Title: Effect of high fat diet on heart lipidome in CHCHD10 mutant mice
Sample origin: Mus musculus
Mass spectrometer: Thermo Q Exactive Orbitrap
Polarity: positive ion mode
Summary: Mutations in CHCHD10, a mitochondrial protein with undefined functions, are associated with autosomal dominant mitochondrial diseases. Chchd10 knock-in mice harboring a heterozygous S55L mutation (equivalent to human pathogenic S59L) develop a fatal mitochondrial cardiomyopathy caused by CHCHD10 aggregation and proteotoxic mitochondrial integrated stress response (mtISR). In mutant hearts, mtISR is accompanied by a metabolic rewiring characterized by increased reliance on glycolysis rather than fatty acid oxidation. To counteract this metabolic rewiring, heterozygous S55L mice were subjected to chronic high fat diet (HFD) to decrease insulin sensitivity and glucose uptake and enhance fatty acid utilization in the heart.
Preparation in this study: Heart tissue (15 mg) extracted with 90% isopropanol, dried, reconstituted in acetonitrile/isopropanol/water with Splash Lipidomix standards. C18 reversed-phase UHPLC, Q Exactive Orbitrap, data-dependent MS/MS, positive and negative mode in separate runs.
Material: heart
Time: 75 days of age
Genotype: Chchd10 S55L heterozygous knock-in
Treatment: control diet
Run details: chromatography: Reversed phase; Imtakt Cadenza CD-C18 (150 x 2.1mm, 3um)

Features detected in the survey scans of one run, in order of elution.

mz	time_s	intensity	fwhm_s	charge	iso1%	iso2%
852.6843	1268	1.0e6	12	1	58	-
310.3102	1268	8.0e5	8	-	-	-
282.2789	1268	7.5e5	11	-	-	-
876.6827	1268	6.7e5	9	1	58	-
1136.8021	1268	6.2e5	8	1	78	-
740.6395	1268	5.7e5	20	-	-	-
710.5922	1268	5.4e5	18	1	60	-
634.5740	1268	4.4e5	6	-	-	-
933.7165	1268	4.2e5	20	1	56	-
907.6988	1268	4.1e5	22	1	54	-
744.5874	1268	4.0e5	24	-	-	-
1158.7852	1268	3.8e5	8	1	87	-
720.6719	1268	3.3e5	11	-	-	-
281.2947	1268	3.3e5	6	-	-	-
926.7118	1268	3.0e5	8	-	-	-
810.6826	1269	6.1e6	9	1	45	13
606.5823	1269	5.3e6	9	1	41	10
588.5714	1269	3.7e6	8	1	44	9
782.6055	1269	3.5e6	11	-	-	-
628.5634	1269	2.2e6	8	1	46	-
728.6393	1269	1.9e6	14	1	66	-
792.6685	1269	1.7e6	8	1	59	17
848.6377	1269	1.1e6	8	1	48	-
849.6809	1269	1.1e6	12	-	-	-
733.5946	1269	8.7e5	9	1	51	-
769.5947	1269	8.0e5	16	1	51	-
898.7681	1269	6.5e5	13	1	55	-
736.6085	1269	3.8e5	21	-	-	-
618.5454	1269	3.7e5	9	-	-	-
769.4226	1269	3.1e5	7	-	-	-
804.6464	1270	1.9e6	11	1	59	-
790.6552	1270	1.8e6	11	1	58	-
759.6097	1270	1.5e6	15	1	56	-
795.6102	1270	6.6e5	12	1	54	-
387.2890	1270	5.4e5	8	-	-	-
745.5931	1270	3.4e5	18	-	-	-
970.8088	1270	3.1e5	15	-	-	-
929.7364	1271	1.2e6	16	1	53	-
925.7876	1271	9.5e5	16	-	-	-
800.6527	1271	5.2e5	8	-	-	-
735.5325	1271	3.4e5	12	-	-	-
808.6643	1273	4.5e6	16	1	42	-
951.8031	1273	8.2e5	20	1	30	-
369.3513	1273	5.0e5	15	-	-	-
850.6828	1273	4.4e5	9	-	-	-
831.6052	1273	3.3e5	12	-	-	-
495.4406	1273	3.3e5	8	-	-	-
569.5683	1273	3.1e5	6	-	-	-
830.6620	1274	3.6e6	15	1	52	-
811.6659	1274	1.3e6	6	1	81	-
822.6223	1274	1.2e6	8	-	-	-
880.6754	1274	9.5e5	11	1	78	-
945.7115	1274	3.4e5	11	-	-	-
833.7093	1275	2.1e6	11	1	54	12
698.5923	1275	9.1e5	19	1	45	-
858.6366	1275	8.4e5	7	1	47	92
824.1670	1275	6.4e5	6	-	-	-
896.7527	1275	4.8e5	13	-	-	-
809.5853	1275	3.2e5	6	-	-	-
855.6941	1275	3.1e5	7	-	-	-
926.7907	1275	3.0e5	14	-	-	-
839.6386	1276	3.4e6	7	1	59	19
766.6542	1276	2.6e6	11	1	51	17
924.7843	1276	1.7e6	19	-	-	-
908.6428	1276	1.6e6	7	1	48	11
950.8001	1276	1.3e6	20	-	-	-
774.6365	1276	1.2e6	11	1	46	-
719.5580	1276	9.8e5	18	1	50	-
891.6546	1276	7.8e5	7	1	55	-
604.6019	1276	5.3e5	9	1	37	-
751.6283	1276	3.2e5	11	-	-	-
754.6547	1277	4.5e6	16	1	51	14
878.6988	1277	2.5e6	8	1	55	-
922.7691	1277	1.9e6	22	1	59	-
704.6173	1277	9.2e5	8	1	41	-
927.7219	1277	8.4e5	25	-	-	-
724.6083	1277	6.3e5	15	1	45	-
874.7112	1277	5.2e5	11	-	-	-
697.5784	1277	4.4e5	24	-	-	-
944.7086	1277	4.0e5	7	-	-	-
752.5048	1277	3.2e5	12	-	-	-
900.6041	1277	3.1e5	6	-	-	-
780.6703	1279	3.2e6	15	1	62	13
607.4697	1279	1.6e6	8	1	54	-
785.6259	1279	1.0e6	12	-	-	-
784.6209	1279	8.9e5	8	-	-	-
670.5360	1279	7.0e5	9	-	-	-
714.6026	1280	3.8e6	11	1	56	11
627.5340	1280	3.6e6	8	1	37	-
1186.0177	1280	2.4e6	8	1	79	39
287.2366	1280	9.7e5	9	-	-	-
569.5139	1280	9.7e5	8	-	-	-
746.6387	1280	6.0e5	7	-	-	-
829.6869	1280	5.6e5	8	-	-	-
269.2260	1280	4.8e5	8	-	-	-
713.6116	1280	3.8e5	13	-	-	-
689.5895	1281	4.2e6	11	1	29	-
808.6203	1281	3.9e6	9	1	45	-
361.2732	1281	2.1e6	8	1	30	-
630.5534	1281	1.7e6	20	-	-	-
832.6194	1281	1.1e6	7	1	49	-
655.5655	1281	8.2e5	7	1	28	-
900.7291	1281	7.8e5	22	-	-	-
702.4877	1281	7.3e5	15	-	-	-
651.5314	1281	6.8e5	12	-	-	-
672.5915	1281	5.6e5	11	1	45	-
579.5819	1281	5.4e5	9	-	-	-
856.6774	1282	2.5e6	11	1	85	24
912.7045	1282	2.2e6	7	1	62	-
725.3963	1282	2.1e6	10	1	27	-
646.5757	1282	1.9e6	8	1	45	-
948.7840	1282	1.5e6	24	1	71	-
955.7537	1282	1.1e6	21	1	57	-
928.7633	1282	1.1e6	37	-	-	-
830.6028	1282	9.5e5	21	-	-	-
654.6025	1282	8.6e5	11	-	-	-
798.6332	1282	7.8e5	11	1	66	-
895.6820	1282	6.9e5	7	-	-	-
666.5827	1282	6.2e5	7	-	-	-
676.5861	1282	5.3e5	9	-	-	-
786.6293	1282	3.3e5	14	-	-	-
958.8064	1283	1.7e6	18	1	69	29
984.8223	1283	1.1e6	15	1	71	-
679.4803	1283	5.2e5	11	-	-	-
722.6656	1283	4.5e5	14	-	-	-
918.6956	1284	1.4e6	11	1	67	-
852.6838	1284	1.3e6	11	1	61	-
920.7537	1284	1.2e6	41	1	61	-
265.2522	1284	8.4e5	7	-	-	-
980.7892	1284	6.0e5	12	-	-	-
759.6384	1284	4.1e5	17	-	-	-
638.6149	1286	2.8e6	7	-	-	-
680.6183	1286	1.7e6	17	1	49	-
738.6237	1286	1.3e6	13	-	-	-
712.6087	1286	6.6e5	22	-	-	-
894.7364	1286	4.7e5	27	-	-	-
901.7304	1286	4.5e5	17	-	-	-
703.4882	1286	4.3e5	8	-	-	-
734.5131	1286	3.7e5	7	1	71	-
532.4396	1286	3.6e5	17	-	-	-
570.4578	1286	3.2e5	22	-	-	-
728.5043	1287	1.5e6	14	1	46	-
953.7385	1287	8.4e5	26	1	64	-
711.5137	1287	7.8e5	15	1	51	-
694.6336	1287	5.7e5	12	-	-	-
951.7252	1287	4.9e5	44	-	-	-
705.4964	1287	4.9e5	8	-	-	-
809.6529	1287	4.9e5	25	-	-	-
655.6059	1287	4.3e5	5	-	-	-
829.6519	1287	4.0e5	15	-	-	-
945.7561	1287	3.1e5	14	-	-	-
701.4850	1288	5.0e5	13	-	-	-
804.6710	1288	4.1e5	25	-	-	-
591.5823	1288	3.2e5	8	-	-	-
834.6365	1289	1.1e6	8	1	40	-
926.7461	1289	1.0e6	14	-	-	-
854.6981	1289	9.6e5	11	1	38	-
925.7087	1289	5.0e5	17	-	-	-
1071.3288	1289	3.4e5	7	-	-	-
746.6072	1290	4.0e6	8	1	52	16
685.5167	1290	2.3e6	11	-	-	-
810.6365	1290	1.4e6	9	1	59	-
552.5712	1290	1.2e6	9	1	38	-
648.5631	1290	1.1e6	9	1	26	-
367.3202	1290	9.4e5	8	1	31	-
996.7312	1290	6.3e5	8	1	92	-
644.5546	1290	5.7e5	6	-	-	-
631.5568	1290	4.2e5	15	-	-	-
687.5205	1290	3.7e5	8	-	-	-
629.5500	1292	3.8e6	19	-	-	-
726.6238	1292	2.3e6	12	1	50	21
695.7014	1292	1.6e6	7	1	47	-
632.5379	1292	1.5e6	9	1	42	27
747.7325	1292	1.3e6	8	1	45	-
974.7502	1292	1.2e6	8	1	53	-
681.6851	1292	1.1e6	9	1	58	-
365.3046	1292	8.9e5	12	-	-	-
838.6318	1292	8.7e5	8	-	-	-
652.6343	1292	7.3e5	7	-	-	-
920.7072	1292	7.2e5	15	1	53	-
558.5612	1292	6.6e5	7	-	-	-
548.5033	1292	5.3e5	7	-	-	-
453.3571	1292	4.8e5	13	-	-	-
887.7315	1292	4.4e5	25	-	-	-
931.7001	1292	4.1e5	15	-	-	-
704.6647	1292	3.5e5	11	-	-	-
918.7379	1292	3.4e5	22	-	-	-
719.7019	1292	3.3e5	7	-	-	-
337.2732	1293	5.5e6	9	1	23	-
578.6594	1293	2.4e6	9	1	49	12
878.7428	1293	1.8e6	32	1	67	-
684.5698	1293	1.1e6	11	1	56	-
733.7172	1293	8.3e5	9	1	66	-
883.6992	1293	8.3e5	30	1	66	-
690.6487	1293	6.2e5	11	-	-	-
606.5531	1293	6.2e5	6	-	-	-
731.5780	1293	5.4e5	13	-	-	-
706.6346	1293	3.5e5	20	-	-	-
626.6074	1293	3.3e5	15	-	-	-
807.5720	1293	3.2e5	16	-	-	-
667.6687	1293	3.0e5	6	-	-	-
757.5941	1294	7.1e5	14	-	-	-
579.5356	1294	6.8e5	6	1	59	-
869.7222	1294	5.8e5	24	-	-	-
622.5766	1294	4.7e5	8	-	-	-
561.5239	1294	4.5e5	11	1	56	-
812.6958	1294	3.4e5	9	-	-	-
818.6623	1295	6.3e6	11	1	56	-
578.5872	1295	5.9e6	8	1	46	11
752.6393	1295	4.1e6	11	1	52	-
758.6045	1295	3.8e6	11	1	53	-
754.5711	1295	5.6e5	11	1	42	-
781.5918	1295	5.5e5	9	-	-	-
479.3729	1295	4.8e5	11	-	-	-
786.6807	1295	4.1e5	8	-	-	-
679.7072	1295	2.9e5	7	-	-	-
841.7152	1296	3.3e6	13	1	55	-
732.5891	1296	2.6e6	9	1	39	12
714.6033	1296	1.6e6	9	1	45	-
848.6961	1296	8.5e5	8	1	45	-
678.6509	1296	5.1e5	9	-	-	-
584.5767	1296	4.4e5	9	1	49	-
600.5703	1296	4.3e5	5	-	-	-
719.5598	1296	4.3e5	7	-	-	-
693.6860	1296	4.3e5	7	-	-	-
841.6510	1296	4.2e5	19	-	-	-
863.6967	1296	4.1e5	12	-	-	-
1052.7873	1296	4.0e5	11	1	72	-
916.6771	1296	3.6e5	7	-	-	-
566.5500	1296	3.0e5	8	-	-	-
778.6551	1297	3.0e6	13	1	56	-
658.5532	1297	1.4e6	9	1	51	-
721.7172	1297	1.3e6	9	1	46	-
707.7022	1297	1.1e6	8	1	49	-
664.6338	1297	8.9e5	9	1	42	-
825.6798	1297	4.5e5	9	-	-	-
688.5870	1299	5.8e6	9	1	46	-
894.6939	1299	4.7e6	11	1	59	26
803.6994	1299	4.4e6	11	1	49	13
820.6630	1299	3.3e6	9	1	48	26
909.7141	1299	1.8e6	34	1	62	-
693.5428	1299	1.5e6	11	1	49	-
874.6528	1299	1.4e6	13	1	59	-
866.6607	1299	8.4e5	11	1	55	-
783.6094	1299	6.4e5	15	-	-	-
775.6410	1299	3.5e5	8	-	-	-
904.7590	1300	5.2e6	32	1	59	-
798.6817	1300	3.8e6	9	1	46	15
930.7753	1300	3.7e6	31	-	-	-
830.7075	1300	7.5e5	9	1	67	-
1026.7735	1300	7.5e5	8	1	44	-
1024.7641	1300	5.6e5	9	-	-	-
895.7390	1300	5.5e5	16	-	-	-
896.6387	1300	4.9e5	17	1	73	-
709.5159	1300	4.8e5	9	-	-	-
768.6284	1300	4.3e5	9	-	-	-
970.7686	1300	3.6e5	44	-	-	-
743.7034	1300	3.6e5	9	-	-	-
888.7322	1300	3.4e5	26	-	-	-
880.1715	1300	3.4e5	7	2	95	-
656.5698	1300	3.1e5	11	-	-	-
853.6543	1301	4.6e6	8	1	58	19
905.6701	1301	8.6e5	11	1	69	-
774.6355	1301	4.1e5	11	-	-	-
895.6398	1301	3.9e5	13	-	-	-
816.8055	1301	3.5e5	8	-	-	-
835.1733	1301	3.0e5	6	-	-	-
760.6194	1302	1.3e6	12	1	45	-
838.1826	1302	1.2e6	9	1	24	-
876.6474	1302	7.7e5	8	1	58	-
770.6483	1302	5.1e5	14	1	57	-
816.5995	1302	4.3e5	5	-	-	-
914.6167	1302	4.1e5	9	1	88	-
509.4566	1302	3.7e5	8	-	-	-
1024.6149	1302	3.0e5	11	-	-	-
922.6591	1303	1.9e6	13	1	56	-
686.5204	1303	1.2e6	9	1	28	-
598.5590	1303	5.7e5	7	-	-	-
938.6319	1303	3.6e5	7	-	-	-
647.5598	1304	2.9e6	8	1	40	11
931.7790	1304	2.4e6	28	-	-	-
745.5953	1304	1.5e6	11	-	-	-
796.6649	1304	6.3e5	13	1	70	-
363.2888	1304	5.8e5	8	-	-	-
853.7281	1304	5.2e5	18	-	-	-
925.6862	1304	4.0e5	11	1	68	-
761.5675	1304	3.7e5	6	-	-	-
791.6739	1304	3.2e5	8	-	-	-
670.5764	1306	1.6e6	8	1	46	-
467.3730	1306	1.5e6	11	1	29	-
935.7299	1306	1.1e6	31	1	64	-
385.2734	1306	8.0e5	8	-	-	-
892.6761	1306	7.5e5	8	1	81	-
809.7058	1306	5.5e5	12	1	52	-
946.8074	1306	3.6e5	18	1	77	-
353.3047	1306	3.2e5	7	-	-	-
824.7304	1306	3.2e5	14	-	-	-
652.5873	1307	3.6e6	11	1	44	11
626.5717	1307	2.5e6	8	1	40	-
657.5429	1307	1.4e6	12	-	-	-
828.6908	1307	7.9e5	10	-	-	-
831.6669	1307	7.5e5	11	-	-	-
676.5865	1307	6.8e5	8	1	41	-
646.5769	1307	6.4e5	15	-	-	-
787.5831	1307	6.3e5	8	-	-	-
617.5473	1307	5.6e5	8	-	-	-
836.7327	1307	5.3e5	12	-	-	-
826.7125	1307	5.3e5	12	1	63	-
651.5323	1307	4.3e5	14	-	-	-
1076.7906	1307	3.3e5	10	-	-	-
771.6108	1308	3.0e6	11	1	56	15
493.3887	1308	1.6e6	11	1	41	-
666.6390	1308	1.3e6	11	1	53	-
631.5274	1308	1.3e6	10	-	-	-
850.6734	1308	9.6e5	8	1	52	-
852.7275	1308	7.6e5	12	-	-	-
591.5343	1308	6.9e5	8	1	44	-
850.7485	1308	5.1e5	11	1	64	-
688.6210	1308	4.8e5	8	1	50	-
813.5976	1308	4.8e5	10	1	57	-
675.5326	1308	4.5e5	8	1	51	-
820.7011	1308	4.0e5	17	1	82	-
822.7159	1308	3.6e5	12	-	-	-
647.5021	1308	3.0e5	6	-	-	-
797.6267	1309	2.2e6	11	1	49	18
808.7028	1309	7.5e5	21	-	-	-
828.6465	1309	7.1e5	10	-	-	-
834.7178	1309	5.3e5	13	1	51	-
389.3048	1309	4.4e5	16	-	-	-
862.7491	1309	3.4e5	14	-	-	-
673.5167	1309	3.2e5	12	-	-	-
580.6391	1310	4.9e6	11	1	45	10
784.6655	1310	3.5e6	11	1	52	15
819.6856	1310	4.8e5	11	-	-	-
805.5943	1310	3.4e5	11	-	-	-
810.6814	1312	4.2e6	13	1	51	-
596.5977	1312	1.4e6	8	1	42	-
824.6133	1312	4.3e5	8	1	52	-
876.7278	1313	1.9e6	17	1	64	-
716.6186	1313	1.7e6	12	1	51	18
852.6473	1313	1.4e6	10	-	-	-
802.6320	1313	1.4e6	10	1	55	14
960.8226	1313	9.7e5	13	1	72	28
881.6834	1313	7.8e5	14	1	62	-
714.6040	1313	6.8e5	7	1	44	-
721.5740	1313	6.1e5	12	1	53	-
926.8003	1313	5.6e5	11	1	58	-
850.7113	1313	5.5e5	17	-	-	-
678.6033	1313	5.0e5	10	1	50	-
988.8509	1313	4.4e5	18	-	-	-
695.5582	1314	3.4e6	16	1	45	13
672.5927	1314	1.6e6	10	1	30	-
986.8381	1314	1.1e6	16	-	-	-
952.8155	1314	9.3e5	14	1	67	20
832.6734	1314	8.2e5	17	1	58	-
711.5328	1314	7.1e5	17	1	47	-
957.7744	1314	6.2e5	17	1	56	-
972.8256	1314	4.1e5	21	-	-	-
831.6108	1314	3.8e5	12	1	73	-
818.6842	1314	3.3e5	11	-	-	-
674.5792	1314	3.0e5	18	-	-	-
925.7871	1314	3.0e5	29	-	-	-
630.5795	1315	3.7e6	7	1	36	-
655.5666	1315	1.9e6	8	1	42	-
640.6233	1315	1.3e6	12	1	49	27
677.5479	1315	8.6e5	8	1	50	-
660.6298	1315	6.4e5	8	1	51	-
761.6263	1315	5.6e5	10	1	42	-
709.7172	1315	4.6e5	8	1	51	-
738.6245	1315	3.4e5	11	1	62	-
797.4541	1315	3.3e5	6	-	-	-
907.7008	1316	2.1e6	16	1	70	-
756.6707	1316	1.8e6	11	1	57	15
858.6929	1316	1.7e6	11	1	57	18
648.5923	1316	8.8e5	10	1	44	-
653.5485	1316	7.6e5	10	-	-	-
628.5520	1316	4.5e5	25	-	-	-
1012.8540	1316	3.1e5	19	-	-	-
662.6047	1316	3.1e5	11	-	-	-
592.6032	1318	1.4e6	8	-	-	-
818.7189	1319	3.1e6	10	1	27	-
987.8410	1319	7.4e5	16	-	-	-
955.7558	1319	6.3e5	21	1	45	-
721.7175	1319	6.0e5	8	1	51	-
678.6507	1319	4.6e5	9	1	51	-
924.6739	1319	3.8e5	12	-	-	-
902.7441	1320	6.3e6	16	1	58	-
794.6827	1320	2.4e6	23	-	-	-
782.6861	1320	2.3e6	13	1	55	12
933.7171	1320	1.4e6	14	1	55	-
851.6978	1320	1.3e6	8	1	51	-
652.6730	1320	1.0e6	7	1	46	-
951.8036	1320	6.9e5	16	-	-	-
850.6549	1320	6.4e5	7	1	54	-
787.6403	1320	5.6e5	10	-	-	-
632.6336	1320	5.0e5	7	-	-	-
654.5675	1320	4.9e5	9	-	-	-
638.6570	1320	3.1e5	27	-	-	-
928.7603	1321	3.9e6	14	1	67	-
666.6858	1321	1.9e6	9	1	49	11
